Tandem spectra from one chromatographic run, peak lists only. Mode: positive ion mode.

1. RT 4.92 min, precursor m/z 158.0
# above 40% of base peak
116.0,116.9,120.9,134.0,134.9
# 10-40%
77.8,85.8,88.9,95.1,108.0,125.0,125.5,125.8,126.0,135.0,136.4,139.0,143.0,144.0,152.9
# below 10%
133.8,135.1

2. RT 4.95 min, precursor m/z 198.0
# above 40% of base peak
139.0,157.0,175.0
# 10-40%
46.3,70.5,77.7,101.0,106.9,119.4,122.9,123.9,141.0,145.8,154.5,155.0,157.0,159.0,163.0,165.0,169.0,177.0,193.0

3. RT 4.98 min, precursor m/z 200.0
# above 40% of base peak
122.9,141.0,157.0,159.0,175.0
# 10-40%
60.5,62.5,108.9,121.0,123.9,139.0,139.0,141.0,152.0,155.0,158.0,167.0,173.0,175.0,176.0,177.0,195.0

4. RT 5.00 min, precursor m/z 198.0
# above 40% of base peak
157.0,157.0,175.0
# 10-40%
55.9,69.7,79.6,91.8,103.6,107.0,120.9,121.0,122.0,122.9,139.0,141.0,151.0,159.0,169.0,171.0,176.0,177.0,193.0

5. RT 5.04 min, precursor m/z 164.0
# above 40% of base peak
89.0,98.0,108.1,116.5,125.0,134.0,136.9,164.0
# 10-40%
72.9,107.0,116.9,117.1,121.9,135.9,144.7

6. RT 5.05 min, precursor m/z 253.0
# above 40% of base peak
198.9,216.9,234.9
# 10-40%
53.0,100.1,129.0,134.9,138.9,144.9,150.5,153.0,155.0,175.0,176.0,181.0,187.9,194.9,199.9,201.9,213.4,232.9,250.9

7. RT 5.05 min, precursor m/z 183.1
# above 40% of base peak
98.0,107.0,116.0,125.0,125.5,134.0,143.0
# 10-40%
89.0,98.0,120.9,134.5,134.9,136.9,139.0,143.5,146.8,153.0,155.0,157.0,157.8,160.0,162.0

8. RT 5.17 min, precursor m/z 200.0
# above 40% of base peak
175.0,177.0
# 10-40%
52.5,88.1,104.7,106.9,107.0,123.0,125.8,139.0,141.0,144.0,149.0,157.0,158.0,159.0,160.0,164.0,167.0,173.0,176.0,194.9

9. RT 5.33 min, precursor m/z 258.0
# above 40% of base peak
198.9,200.9,235.0
# 10-40%
81.5,97.9,98.0,108.8,152.5,153.0,157.0,180.9,202.0,203.9,218.9,234.9,235.9,236.0,236.9,252.9,253.0,254.0,254.9

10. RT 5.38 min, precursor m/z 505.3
# above 40% of base peak
505.3
# 10-40%
64.5,124.0,255.2,259.0,275.9,278.4,290.9,299.9,307.8,323.0,331.9,359.9,370.6,408.4,433.8,439.2,440.8,448.8,457.3,484.8,487.6

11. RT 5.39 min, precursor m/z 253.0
# above 40% of base peak
96.9,194.3,198.9,204.9,214.9,234.9,235.9
# 10-40%
91.3,127.0,157.0,165.9,167.9,173.9,177.0,180.9,186.0,208.9,210.9,216.9,221.5,228.8,235.0

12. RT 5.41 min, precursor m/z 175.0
# above 40% of base peak
107.0,115.2,138.9,157.0,175.0
# 10-40%
63.4,64.0,73.7,93.7,116.9,117.1,117.2,122.9,125.2,140.0,141.1,158.6,164.0

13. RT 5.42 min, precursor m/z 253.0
# above 40% of base peak
161.0,186.4,198.9,235.0
# 10-40%
73.8,89.2,119.0,123.5,126.2,150.9,165.9,170.1,170.3,188.8,194.9,195.0,198.1,201.0,213.0,214.9,216.9,217.0

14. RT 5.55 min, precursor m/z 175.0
# above 40% of base peak
120.9,122.9,125.0,134.0,134.0,143.0,145.1,157.0,159.0,175.0
# 10-40%
56.5,91.0,99.8,107.0,109.1,116.0,121.0,134.9,139.0,150.0,153.0,158.0

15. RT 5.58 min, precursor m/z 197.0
# above 40% of base peak
121.0,157.0,175.0,177.0
# 10-40%
76.1,104.2,115.0,119.0,134.9,139.0,141.0,151.1,159.0,159.0,161.1,168.5,173.0,194.9,194.9,195.0
# below 10%
47.4,128.1

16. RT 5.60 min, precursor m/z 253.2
# above 40% of base peak
45.7,186.9,198.9,217.0,235.0
# 10-40%
106.3,112.9,117.0,149.1,152.1,158.2,159.0,167.9,185.0,195.5,199.9,199.9,200.9,208.9,214.9,230.9,237.0

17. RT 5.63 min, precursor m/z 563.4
# above 40% of base peak
563.4
# 10-40%
136.6,210.0,265.1,295.1,319.2,350.9,369.3,414.8,438.0,463.8,463.8,479.8,480.8,484.8,507.9,516.7,561.4,561.8
# below 10%
561.9,563.7

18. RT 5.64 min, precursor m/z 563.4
# above 40% of base peak
563.4
# 10-40%
53.1,174.0,174.1,177.0,220.9,256.1,261.2,334.9,341.9,352.9,389.8,390.8,440.8,451.2,492.4,498.8,500.8,506.4,517.1,563.3,563.4

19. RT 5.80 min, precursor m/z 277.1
# above 40% of base peak
133.9,134.9,203.1,234.9
# 10-40%
65.0,72.1,77.0,111.5,111.9,118.9,133.6,151.9,153.0,157.3,172.4,174.9,183.9,196.9,203.4,211.0,236.9,244.9

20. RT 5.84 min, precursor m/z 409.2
# above 40% of base peak
409.2
# 10-40%
289.1
# below 10%
102.3,123.1,159.1,242.9,286.8,288.0,290.1,293.9,302.4,314.9,317.5,328.9,332.9,333.9,334.9,336.9,341.3,369.9,371.9,372.9

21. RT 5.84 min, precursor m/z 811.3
# above 40% of base peak
425.1
# 10-40%
426.1,427.1
# below 10%
151.5,264.1,285.5,363.2,428.2,453.9,485.0,494.9,581.3,689.8

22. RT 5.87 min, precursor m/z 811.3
# above 40% of base peak
425.1,426.1
# 10-40%
93.6,169.1,223.6,264.2,409.2,426.2,427.1,427.2,428.1,558.8,563.8,630.3,686.7,723.2,728.8,808.6,809.5,811.4
# below 10%
284.5,430.0

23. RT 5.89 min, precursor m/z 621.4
# above 40% of base peak
621.4
# 10-40%
91.7,190.3,301.4,302.9,331.0,331.2,356.0,409.2,409.2,428.9,436.5,439.0,466.8,492.1,511.4,537.9,573.9,577.2,595.1,619.6,621.2

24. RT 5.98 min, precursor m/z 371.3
# above 40% of base peak
268.3
# 10-40%
58.3,74.8,121.1,132.3,143.1,149.1,169.6,171.0,199.7,211.2,212.9,236.1,269.3,269.7,330.8,354.9
# below 10%
232.9,270.0,355.7

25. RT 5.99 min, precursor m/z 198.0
# above 40% of base peak
100.0,139.0,157.0,159.0,175.0,177.0,179.0
# 10-40%
50.6,66.5,121.0,122.9,133.1,138.0,141.0,141.9,142.0,144.0,150.9,169.1,171.0,174.5,178.0

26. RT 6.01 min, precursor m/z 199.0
# above 40% of base peak
139.0,157.0,159.0,175.0
# 10-40%
51.4,74.8,84.8,105.5,120.9,121.0,123.0,134.9,136.5,136.9,138.7,141.0,148.0,159.0,161.0,174.9,175.0,186.1

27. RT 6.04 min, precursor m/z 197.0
# above 40% of base peak
139.0,157.0,175.0,177.0
# 10-40%
45.0,58.4,94.0,94.2,104.6,115.1,116.9,121.0,121.9,122.9,134.9,153.0,157.2,158.0,159.0,162.9,165.9,195.0

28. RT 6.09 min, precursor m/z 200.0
# above 40% of base peak
121.0,122.9,139.0,159.0,177.0
# 10-40%
78.8,107.0,109.0,126.9,128.9,134.9,141.0,151.0,156.0,157.0,158.0,158.9,175.0,175.8,186.1,193.0,194.9

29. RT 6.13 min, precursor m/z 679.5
# above 40% of base peak
679.5
# 10-40%
221.1,277.1,279.2,350.9,406.9,451.0,468.8,478.8,504.3,505.3,541.7,546.8,549.8,562.8,564.8,578.8,594.1,620.4,640.2,679.4,679.5

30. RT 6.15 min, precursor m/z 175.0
# above 40% of base peak
104.5,108.0,119.1,131.5,133.1,139.0,159.1,160.1,175.0
# 10-40%
122.9,153.1,157.0

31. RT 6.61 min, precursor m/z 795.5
# above 40% of base peak
795.5
# 10-40%
203.1,253.0,320.9,351.2,361.3,408.2,488.2,490.8,547.0,577.8,612.1,612.8,620.8,625.4,660.7,661.4,662.7,670.3,685.7,700.7,795.7

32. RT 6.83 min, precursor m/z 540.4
# above 40% of base peak
102.1,283.3,340.3
# 10-40%
101.0,107.5,123.1,194.1,215.3,246.9,272.1,276.5,284.3,288.1,300.3,321.2,340.4,341.3,396.7,397.2,409.9,423.9,432.5

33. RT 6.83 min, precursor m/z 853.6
# above 40% of base peak
853.6
# 10-40%
165.1,227.0,272.0,279.2,300.3,312.9,334.9,336.2,393.2,416.9,437.1,503.1,533.5,574.7,591.5,613.5,629.1,647.7,664.7,762.5,853.6

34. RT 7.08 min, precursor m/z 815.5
# above 40% of base peak
815.5
# 10-40%
137.0,155.1,159.3,189.8,235.1,309.2,361.2,373.3,375.2,383.1,469.2,529.2,529.8,566.7,589.4,606.2,641.4,807.4,815.4,815.6,815.7

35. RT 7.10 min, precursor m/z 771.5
# above 40% of base peak
771.5
# 10-40%
127.0,159.0,199.1,226.9,231.4,244.9,268.1,362.9,371.2,386.3,447.3,490.8,493.3,535.2,555.3,686.4,696.2,699.4,705.8,748.5,755.2

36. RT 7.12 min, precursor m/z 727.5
# above 40% of base peak
727.5
# 10-40%
186.1,199.1,215.1,215.1,216.7,265.1,282.5,287.2,361.2,371.7,375.2,414.2,427.2,448.3,459.2,489.3,499.3,641.3,642.4,685.4,720.9

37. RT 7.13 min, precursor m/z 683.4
# above 40% of base peak
683.4
# 10-40%
106.1,156.1,159.0,169.1,186.1,206.1,270.1,271.1,281.5,364.8,378.3,391.2,405.3,526.8,543.4,581.5,597.3,674.3,680.5,681.4,683.6

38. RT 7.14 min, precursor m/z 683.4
# above 40% of base peak
683.4
# 10-40%
114.1,139.1,142.1,159.0,207.1,215.1,224.1,300.3,310.1,347.3,398.8,421.4,425.2,428.7,462.4,536.3,597.3,598.3,599.5,674.3,683.5

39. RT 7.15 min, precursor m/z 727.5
# above 40% of base peak
727.5
# 10-40%
147.1,156.1,181.1,314.3,336.2,344.8,408.8,424.8,441.3,476.2,483.8,523.2,579.8,634.7,641.3,651.5,680.0,680.5,720.2,724.0,727.6

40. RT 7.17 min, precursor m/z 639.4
# above 40% of base peak
639.4
# 10-40%
269.5,287.1,313.2,417.4,442.8,617.0,636.7
# below 10%
139.1,200.1,245.1,249.2,279.2,305.2,306.8,380.2,390.2,391.9,553.3,581.4,582.5,637.3

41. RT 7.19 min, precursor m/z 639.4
# above 40% of base peak
639.4
# 10-40%
105.1,111.2,125.1,153.1,155.1,215.1,221.1,231.1,258.0,270.1,298.2,306.1,342.9,347.2,364.2,403.2,412.9,528.8,553.3,584.3,595.2

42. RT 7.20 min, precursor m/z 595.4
# above 40% of base peak
595.4
# 10-40%
48.6,111.0,114.4,127.0,156.1,164.0,171.1,184.9,227.0,232.1,262.1,333.2,397.2,446.8,485.8,509.3,564.4,584.3,591.9,592.4,593.4

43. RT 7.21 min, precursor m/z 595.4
# above 40% of base peak
595.4
# 10-40%
46.5,101.7,156.9,172.1,202.2,211.1,213.7,218.1,218.9,263.2,283.2,287.2,331.2,348.8,389.3,425.8,469.3,496.4,511.3,536.9,595.5

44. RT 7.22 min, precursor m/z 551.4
# above 40% of base peak
551.4
# 10-40%
64.2,142.1,194.2,215.1,225.1,225.1,243.1,244.1,280.2,290.8,295.9,300.9,322.9,360.6,370.2,373.6,375.2,387.2,406.4,479.3,551.4

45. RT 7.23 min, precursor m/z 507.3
# above 40% of base peak
235.1,507.3
# 10-40%
155.1,159.0,171.1,181.0,202.9,259.1,306.9,323.2,325.8,352.8,392.9,401.2,417.3,420.7,421.2,436.4,464.3,488.4,489.3,505.3

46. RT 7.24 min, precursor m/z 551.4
# above 40% of base peak
551.4
# 10-40%
97.3,134.8,141.1,162.9,165.1,171.1,186.1,188.1,198.4,199.1,235.1,287.2,291.0,303.1,345.2,364.4,404.3,454.8,480.3,517.3,551.4

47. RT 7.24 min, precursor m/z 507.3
# above 40% of base peak
507.3
# 10-40%
100.2
# below 10%
46.8,110.2,112.0,123.1,213.1,242.1,243.1,245.1,249.2,277.7,309.0,312.6,317.1,339.8,342.9,369.2,389.2,408.3,419.3,447.3

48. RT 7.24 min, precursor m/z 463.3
# above 40% of base peak
463.3
# 10-40%
79.3,137.1,151.0,190.9,216.1,249.1,285.8,291.1,297.8,333.2,338.2,361.3,365.2,375.3,383.2,426.4,446.4,447.3,452.0,461.2,463.2

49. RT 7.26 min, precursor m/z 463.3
# above 40% of base peak
463.3
# 10-40%
105.0,111.0,127.0,134.1,165.1,171.1,177.1,198.6,207.2,219.0,225.0,261.1,263.1,337.2,377.2,399.7,419.2,420.8,461.1,461.3,463.4

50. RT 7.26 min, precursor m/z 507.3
# above 40% of base peak
507.3
# 10-40%
53.1,155.1,167.3,170.1,171.1,213.1,233.2,258.5,269.1,305.2,373.3,381.2,404.8,413.6,421.2,451.8,471.5,487.4,507.6
# below 10%
111.0,240.9

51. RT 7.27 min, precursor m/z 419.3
# above 40% of base peak
419.3
# 10-40%
83.7,155.1,171.1,199.1,213.2,293.1,304.9,333.1,405.4,416.3,417.3,419.2,419.2,419.5
# below 10%
240.9,251.2,294.1,321.1,398.9,407.3,419.1

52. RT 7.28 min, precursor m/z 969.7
# above 40% of base peak
664.3,969.7
# 10-40%
280.1,293.1,343.2,347.2,362.9,487.2,493.3,503.1,558.5,573.5,576.8,595.3,601.8,717.9,719.6,731.3,746.2,747.7,830.6,969.8

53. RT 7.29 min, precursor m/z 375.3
# above 40% of base peak
375.3
# 10-40%
60.3,114.1,162.1,203.1,206.1,229.0,229.0,233.1,249.1,258.8,263.1,287.1,305.9,313.3,365.6

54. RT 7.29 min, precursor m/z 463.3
# above 40% of base peak
463.3
# 10-40%
82.6,107.9,127.0,133.0,142.3,144.9,175.1,215.1,220.1,254.3,255.0,269.2,283.8,301.6,331.1,337.2,367.1,377.2,429.1,461.3,461.3

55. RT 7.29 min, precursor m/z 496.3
# above 40% of base peak
220.9,226.9,277.2,305.1,312.9,333.2,352.9,366.2,374.9,431.3,496.2,496.3,496.4
# 10-40%
96.1,209.0,230.9,257.0,300.9,307.2,467.8,477.3,481.3

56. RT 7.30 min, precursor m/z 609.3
# above 40% of base peak
609.3
# 10-40%
119.3,159.0,159.5,224.9,227.0,263.1,301.2,331.2,343.2,365.2,375.2,419.4,420.1,450.3,469.8,471.3,547.4,564.3,570.5,576.4,607.4

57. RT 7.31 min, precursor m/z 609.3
# above 40% of base peak
609.3
# 10-40%
205.1,262.5,263.3,278.1,289.2,295.1,305.2,307.1,368.5,379.2,401.4,454.8,468.8,550.3,559.0,576.4,591.5,593.1,604.8,606.7,607.4

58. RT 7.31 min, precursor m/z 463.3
# above 40% of base peak
463.3
# 10-40%
112.0,121.1,200.1,223.9,226.0,237.1,242.1,259.9,273.0,277.2,317.1,337.2,349.2,362.9,388.3,396.8,403.2,404.7,431.2,461.2,463.1

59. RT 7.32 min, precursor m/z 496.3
# above 40% of base peak
496.3
# 10-40%
140.1,159.0,191.9,199.1,203.1,220.9,227.0,228.3,239.1,244.2,255.1,269.1,300.9,320.3,322.9,331.2,339.2,365.8,387.2,402.8,488.8

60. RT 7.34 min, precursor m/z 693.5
# above 40% of base peak
693.5
# 10-40%
62.0,135.0,151.2,165.1,220.9,246.4,251.1,288.9,288.9,311.2,327.2,366.2,367.2,420.9,469.3,477.4,530.8,532.8,614.3,639.4,653.4

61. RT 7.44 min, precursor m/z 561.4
# above 40% of base peak
561.4
# 10-40%
72.0,133.0,170.1,218.9,220.9,222.9,232.9,236.1,286.2,288.9,291.1,309.1,418.9,426.2,443.8,459.3,501.6,504.8,505.3,526.3,559.9

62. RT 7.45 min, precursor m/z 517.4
# above 40% of base peak
517.4
# 10-40%
128.9,134.0,147.0,188.0,216.3,254.1,261.1,263.2,275.1,280.5,301.2,327.0,331.2,366.9,412.5,446.3,450.2,460.4,499.4,515.3,517.4

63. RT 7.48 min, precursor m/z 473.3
# above 40% of base peak
473.3
# 10-40%
128.1,193.1,249.1,292.9,317.2
# below 10%
103.1,137.0,172.1,207.1,257.0,275.9,278.2,290.2,319.2,369.1,387.1,406.2,443.4,447.2,452.9,471.4

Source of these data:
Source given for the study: Actinomyces
Acquired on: maXis
Study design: Fractions of extracts from 39 marine-derived actinomycete bacterial strains were analysed by LC-MS for natural product discovery. Solvent blanks are interspersed between samples. No experimental comparison is designed.
Dataset: ICBG Stuffs Upload
